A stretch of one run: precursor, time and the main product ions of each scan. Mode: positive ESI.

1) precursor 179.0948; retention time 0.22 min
strong (>30%): 91.0554
medium (5-30%): 106.0479 81.0036 164.9810 101.9924 119.0448 175.9932 99.0038 135.0397 132.9514 108.9585

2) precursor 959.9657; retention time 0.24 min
strong (>30%): 959.9633
medium (5-30%): 957.9940
weak (<5%): 379.8634 825.9969 657.9529 517.7331 301.0284 191.0818 413.9409 714.6245 256.9745 357.9218 302.9764 499.6944 805.9559 805.6248 382.9290 411.9487 754.7759 300.8795 565.9554 544.7917 827.0559 947.8101 675.8325

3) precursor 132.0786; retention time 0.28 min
strong (>30%): 132.0782 90.0564
medium (5-30%): 87.0571 114.0690
weak (<5%): 115.0504 87.0827

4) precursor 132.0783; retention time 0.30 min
strong (>30%): 90.0566 132.0780
medium (5-30%): 87.0573 114.0685 87.0809

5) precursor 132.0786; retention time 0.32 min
strong (>30%): 90.0569 132.0786
medium (5-30%): 87.0573 87.0810 114.0681

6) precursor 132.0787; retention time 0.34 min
strong (>30%): 90.0569 132.0785
medium (5-30%): 87.0571 87.0817 114.0681

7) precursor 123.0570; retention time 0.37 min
strong (>30%): 123.0573 80.0513
medium (5-30%): 96.0468 78.0367
weak (<5%): 106.0322 105.0464

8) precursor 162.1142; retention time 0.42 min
strong (>30%): 162.1151 103.0406
medium (5-30%): 85.0305 102.0937
weak (<5%): 122.0398 103.0960 116.0686 102.0212 79.0568 121.0511

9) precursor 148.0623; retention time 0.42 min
strong (>30%): 84.0468
medium (5-30%): 102.0574 130.0515
weak (<5%): 85.0316 148.0597 119.0506 85.0514

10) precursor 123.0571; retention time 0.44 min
strong (>30%): 123.0572 80.0513
medium (5-30%): 96.0462 78.0357
weak (<5%): 106.0312

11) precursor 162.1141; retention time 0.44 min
strong (>30%): 162.1159 85.0309 103.0415
medium (5-30%): 102.0930 83.0527 84.0458
weak (<5%): 123.0148 117.1070 102.0530 97.0070

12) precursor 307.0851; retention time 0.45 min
strong (>30%): 84.0465
medium (5-30%): 76.0234 130.0522 231.0513 85.0424 76.0415 80.0517 185.0447 131.0500 123.0574 137.0498 177.0364 235.0163 103.0428 82.0678 86.9893 116.0191 119.0514 138.9184 154.0497 89.0283 155.0906 244.0569
weak (<5%): 142.0326 160.0049 162.0204 268.8703 163.9707

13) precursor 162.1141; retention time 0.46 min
strong (>30%): 162.1139 102.0939 85.0297
medium (5-30%): 103.0402 159.9678 116.9516 104.0454
weak (<5%): 97.9697

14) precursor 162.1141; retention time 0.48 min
strong (>30%): 162.1148 103.0420
medium (5-30%): 85.0307 102.0920
weak (<5%): 103.0956 130.0656 86.0328 132.9689 120.9831 119.0875 91.0562

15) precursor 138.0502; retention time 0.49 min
strong (>30%): 110.0363 119.0375 138.0489
medium (5-30%): 94.0416 82.0422 111.0366 121.0654 112.0475
weak (<5%): 103.0597 82.0121 119.0170 79.0437 120.0281

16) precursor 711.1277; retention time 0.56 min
strong (>30%): 231.0455 177.0348 613.1621 355.0779 235.0216
medium (5-30%): 84.0460 130.0516 131.0469 185.0411 85.0409 409.0861 485.1369 484.1216 116.0194 179.0533 209.0076 155.0849 356.0808 211.0234 136.0611 137.0477 129.0673 199.0738 200.0837 289.0471 538.1308 162.0259 181.0634

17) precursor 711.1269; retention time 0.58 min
strong (>30%): 231.0457 177.0360 613.1581 130.0543 131.0473 185.0423 136.0629 355.0731
medium (5-30%): 235.0258 409.0892 155.0845 485.1237 538.1362 131.9962 484.1114 85.0421 211.0781 481.9611 232.0488 76.0235 143.0468 162.0249 142.0377 233.0462 356.0817 539.1246 109.0741 152.0601

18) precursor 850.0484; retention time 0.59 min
strong (>30%): 808.0015
medium (5-30%): 137.0476 675.9860 809.0005 563.9655 266.9319 583.9724 155.9846 431.9531 850.0514 655.9661 136.0653 175.9898 543.9618 694.0012 523.9563 264.9355 212.9178 317.9416 362.0402 246.9217 319.9342 185.9420 237.9691 243.9416 236.9602 99.9961 340.9210

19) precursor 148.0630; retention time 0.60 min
strong (>30%): 84.0465
medium (5-30%): 88.9550 130.0531 99.0033 102.0580 80.9955 84.9610
weak (<5%): 97.0107 122.0191

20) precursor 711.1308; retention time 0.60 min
strong (>30%): 231.0443 130.0514 177.0333 355.0737 185.0401 613.1581 484.1192 136.0632 131.0473 76.0237
medium (5-30%): 97.0303 235.0256 107.9947 288.0717 159.0277 178.0339 131.9969 232.0433 136.0359 188.0395 211.0193 356.0785 179.0519 372.8932 159.8006 233.0707 145.0675 446.1038

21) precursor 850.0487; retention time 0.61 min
strong (>30%): 807.9999
medium (5-30%): 136.0631 563.9682 809.0084 675.9899 245.9407 137.0481 175.9904 543.9633 695.9720 583.9708 248.9112 250.9076 461.9904 651.1049 339.9401 359.9453 810.0097 155.0051 299.9316 431.9526
weak (<5%): 448.8809 247.9301 82.9773 266.9304 290.9794 256.9767 158.0003

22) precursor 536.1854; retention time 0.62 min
strong (>30%): 136.0639 137.0469
medium (5-30%): 268.1044 138.0496
weak (<5%): 119.0392

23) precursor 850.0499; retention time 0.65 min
strong (>30%): 808.0010
medium (5-30%): 245.9345 137.0468 675.9719 543.9549 850.0486 248.9197 809.0193 234.9649 319.9341 431.9471 563.9626 299.9228 247.9281 91.0216 411.9454 471.9597
weak (<5%): 138.0611 655.9739 268.1089 337.9496 232.9243 136.0601 171.9998 359.9508 203.9602 236.9594 810.0028

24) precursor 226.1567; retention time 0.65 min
strong (>30%): 142.0886
medium (5-30%): 125.0709 86.0645 116.0737 114.0562 108.0629 84.9626 145.9382 118.0379 85.0861 96.0831 136.9524 84.0812 165.0930 209.1299 124.0765 84.0453 90.9463 97.0756 98.0618 159.1073
weak (<5%): 145.9938

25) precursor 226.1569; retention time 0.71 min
strong (>30%): 142.0885
medium (5-30%): 209.1575 226.1588 136.9626 153.0633 209.1330 125.9613 125.0720 174.9851 208.1374 167.9388 114.0905 114.0589 117.0709 123.0800 140.9925 181.9558 204.9646 154.0763 209.0678 96.0815

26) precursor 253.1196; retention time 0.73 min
strong (>30%): 120.0825
medium (5-30%): 195.1153 103.0547 77.0433 212.9872 98.0599 82.0439 215.9606 81.0501 126.0214 136.0654 123.0555 125.0738 84.0428 123.0101
weak (<5%): 87.0432

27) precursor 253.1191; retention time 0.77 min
strong (>30%): 120.0829
medium (5-30%): 136.0632 103.0544 179.9272 93.0704 176.9727 102.9322 195.1169 84.0443 234.9524 98.0600 126.0419 151.0551 212.9260 167.1147 193.0370 137.0497 183.9114 190.9661 119.0416 121.0837 236.1077 251.1427 99.0676 175.0542 125.0719 160.0915

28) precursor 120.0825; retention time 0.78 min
strong (>30%): 103.0562 120.0825
medium (5-30%): 91.0563 105.0479 95.0532 96.9958
weak (<5%): 103.9994 81.0343 90.9487 80.0563 93.0683 94.0731 92.0257 118.0621

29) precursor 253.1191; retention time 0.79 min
strong (>30%): 120.0828 103.0545
medium (5-30%): 227.1152 98.0642 137.0473 131.1573 127.0928 195.1213 124.0201 119.0342 136.0639 104.1097 154.9380 161.0779 194.9148 188.9284 115.0104 246.9139 123.0586 242.0646
weak (<5%): 92.1199 221.0029 102.0455

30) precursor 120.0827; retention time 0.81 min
strong (>30%): 120.0822 103.0561
medium (5-30%): 105.0473 91.0562 93.0708 95.0504
weak (<5%): 94.0846 97.0522 80.0527

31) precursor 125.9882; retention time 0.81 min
strong (>30%): 84.9620
medium (5-30%): 120.9828 104.0002 102.9780 106.9865 85.0200

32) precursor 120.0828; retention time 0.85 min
strong (>30%): 103.0558 120.0831
medium (5-30%): 105.0467 91.0560 95.0499 93.0725
weak (<5%): 104.0597 77.0406

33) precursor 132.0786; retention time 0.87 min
strong (>30%): 90.0565 132.0784 103.0565 87.0578
medium (5-30%): 122.0203 120.9785 95.0504 87.0808 125.9607

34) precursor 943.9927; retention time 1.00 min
strong (>30%): 943.9943
medium (5-30%): 807.9971 530.8184 83.0878 255.0443 880.5362 402.9504 432.2085 583.8909 113.0571 527.7266 386.0174 139.0541 270.9281 367.7913 535.8767 303.2371 204.2264 373.0354 463.8868 694.9228 798.2438 412.9149 471.9963 494.8777 792.5936 124.9315 418.8021

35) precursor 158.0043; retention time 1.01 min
strong (>30%): 97.0110 125.0040 78.9978
medium (5-30%): 106.9990 112.9822 115.0462 95.0879 125.9622 115.0263 126.9702 90.9478 120.9869 152.9888 97.1029 133.0109 108.9580 116.9785 147.0265 83.0485 97.0677
weak (<5%): 106.0463

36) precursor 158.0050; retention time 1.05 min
strong (>30%): 97.0074 125.0050
medium (5-30%): 90.9515 116.9799 99.0865 84.0527 135.0448 88.9943 112.0755 106.9916 125.9586 116.9999 120.0250
weak (<5%): 127.8953

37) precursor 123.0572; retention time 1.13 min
strong (>30%): 80.0517 123.0569
medium (5-30%): 96.0445 105.0485 97.0099 105.0642 79.0583 78.0363 99.0050
weak (<5%): 79.0430

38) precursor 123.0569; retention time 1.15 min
strong (>30%): 123.0576 80.0524 96.0466
medium (5-30%): 106.0299 78.0320 104.0126 80.9921 95.0519 105.0476
weak (<5%): 81.0462

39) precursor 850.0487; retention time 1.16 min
strong (>30%): 808.0004
medium (5-30%): 809.0035 245.9383 319.9373 675.9720 655.9659 563.9631 175.9870 431.9427 337.9486 850.0422 299.9331 635.9678 695.9861 543.9615 523.9471 344.9435 359.9637
weak (<5%): 254.9669 90.0162 246.9209 390.1736 222.0494 409.9919 153.9874 266.9276 249.9040 537.8261

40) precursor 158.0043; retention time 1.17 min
strong (>30%): 97.0082 78.9974 125.0040 106.9954
medium (5-30%): 90.9492 96.9441 108.9599 83.0494 136.9534 115.9802 127.0016 99.0628 96.9806
weak (<5%): 127.1554

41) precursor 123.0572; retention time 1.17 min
strong (>30%): 123.0570 80.0523
medium (5-30%): 78.0357 79.0447 96.0480
weak (<5%): 106.0341

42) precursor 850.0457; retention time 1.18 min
strong (>30%): 808.0047
medium (5-30%): 675.9785 809.0005 245.9388 850.0362 543.9590 563.9647 317.9402 810.0184 319.9301 561.9631
weak (<5%): 443.4261 175.9897 183.9494 677.9849 807.8734 632.3833 451.9558 253.9872 295.9315 591.8254 210.9151 320.9872 339.2338 339.9337 391.9373 452.9495 806.2274

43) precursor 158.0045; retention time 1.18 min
strong (>30%): 97.0089 125.0023
medium (5-30%): 106.9930 97.9762 116.9776 130.0624 125.0384 78.9992 125.9628 140.1463

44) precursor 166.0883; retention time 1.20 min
strong (>30%): 120.0819 84.9605
medium (5-30%): 103.0566 121.0855 105.0448 93.0726 79.0559
weak (<5%): 102.9699 91.0605 95.0535 149.0451 122.0372

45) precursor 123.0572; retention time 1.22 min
strong (>30%): 123.0576 80.0518
medium (5-30%): 78.0377 96.0469 115.9931 106.0304 97.0476 101.0143
weak (<5%): 105.0492 95.0482 95.0851

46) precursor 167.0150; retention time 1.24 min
strong (>30%): 84.9632 120.0831 103.0568
medium (5-30%): 104.0565 79.0567 91.0570 105.0748 81.0720 120.0060 133.0199
weak (<5%): 139.0062 120.9805 124.0902 95.0874 144.9583

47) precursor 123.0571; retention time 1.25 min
strong (>30%): 123.0581 80.0508
medium (5-30%): 78.0365 96.0469 97.0637

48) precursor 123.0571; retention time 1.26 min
strong (>30%): 123.0577 80.0518
medium (5-30%): 96.0466 79.0430 106.0298
weak (<5%): 78.0301

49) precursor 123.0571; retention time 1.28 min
strong (>30%): 123.0561 80.0507 96.0464
medium (5-30%): 106.0287 79.0409 108.0210 95.9234 105.0670

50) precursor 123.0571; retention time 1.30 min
strong (>30%): 123.0563 80.0509
medium (5-30%): 78.0362 96.0480 81.0380 81.0486
weak (<5%): 97.0093

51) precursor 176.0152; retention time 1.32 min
strong (>30%): 78.9990 97.0149
medium (5-30%): 176.0156 122.0188 84.9614 153.0072 116.9952 120.9844 87.0418 125.0010 88.9566 112.9946 116.9764 130.0655 79.0589 116.0360 132.9609 116.1051 88.9939 99.0017 128.9465 100.9942 110.0741 146.9628 148.0134
weak (<5%): 95.0093

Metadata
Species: Mus musculus
MS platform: maXis
Preparation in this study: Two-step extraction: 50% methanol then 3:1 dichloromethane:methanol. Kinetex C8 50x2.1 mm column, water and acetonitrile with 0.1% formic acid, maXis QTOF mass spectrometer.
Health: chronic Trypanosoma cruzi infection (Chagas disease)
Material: heart tissue
Study: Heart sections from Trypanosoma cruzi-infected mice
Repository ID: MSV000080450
